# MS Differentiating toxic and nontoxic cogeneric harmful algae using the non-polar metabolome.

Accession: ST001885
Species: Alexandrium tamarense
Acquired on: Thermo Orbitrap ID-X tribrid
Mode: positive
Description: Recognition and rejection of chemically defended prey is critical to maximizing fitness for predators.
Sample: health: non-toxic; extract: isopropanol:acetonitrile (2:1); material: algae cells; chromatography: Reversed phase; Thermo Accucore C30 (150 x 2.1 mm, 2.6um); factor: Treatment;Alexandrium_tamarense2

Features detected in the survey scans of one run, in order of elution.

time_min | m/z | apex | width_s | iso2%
4.25 | 714.588 | 2.9e6 | 6 | 13
4.25 | 674.536 | 1.5e6 | 5 | -
4.25 | 646.490 | 7.6e5 | 2 | -
4.25 | 337.274 | 6.1e5 | 3 | -
4.26 | 609.449 | 4.7e6 | 5 | 7
4.26 | 587.467 | 2.3e6 | 4 | -
4.26 | 632.525 | 1.8e6 | 6 | -
4.26 | 285.242 | 1.1e6 | 5 | -
4.26 | 569.457 | 1.1e6 | 5 | -
4.26 | 1297.955 | 8.7e5 | 4 | 60
4.26 | 698.536 | 7.2e5 | 4 | -
4.27 | 802.619 | 3.4e6 | 5 | 17
4.27 | 645.488 | 3.1e6 | 4 | 10
4.27 | 701.454 | 1.8e6 | 6 | 18
4.27 | 798.609 | 8.2e5 | 4 | -
4.27 | 625.552 | 8.1e5 | 4 | -
4.28 | 1347.971 | 4.0e6 | 5 | 38
4.28 | 784.630 | 2.3e6 | 5 | -
4.28 | 1271.940 | 2.1e6 | 5 | 31
4.28 | 653.475 | 1.2e6 | 10 | -
4.28 | 173.448 | 8.0e5 | 5 | -
4.28 | 591.498 | 7.8e5 | 4 | -
4.29 | 335.258 | 4.4e6 | 4 | -
4.29 | 638.608 | 1.4e6 | 4 | -
4.29 | 1343.016 | 1.2e6 | 3 | -
4.29 | 750.603 | 8.4e5 | 6 | -
4.29 | 638.515 | 7.4e5 | 4 | -
4.29 | 919.558 | 6.5e5 | 5 | -
4.30 | 690.507 | 3.5e6 | 4 | -
4.30 | 707.536 | 2.8e6 | 6 | -
4.30 | 924.692 | 1.1e6 | 6 | -
4.30 | 724.532 | 8.7e5 | 4 | -
4.30 | 827.600 | 8.4e5 | 4 | -
4.30 | 975.638 | 7.9e5 | 5 | 23
4.30 | 778.560 | 7.7e5 | 6 | -
4.31 | 768.635 | 2.2e6 | 4 | 15
4.31 | 810.573 | 1.5e6 | 5 | -
4.31 | 764.619 | 9.5e5 | 3 | -
4.31 | 676.552 | 8.0e5 | 4 | -
4.31 | 728.525 | 6.8e5 | 7 | -
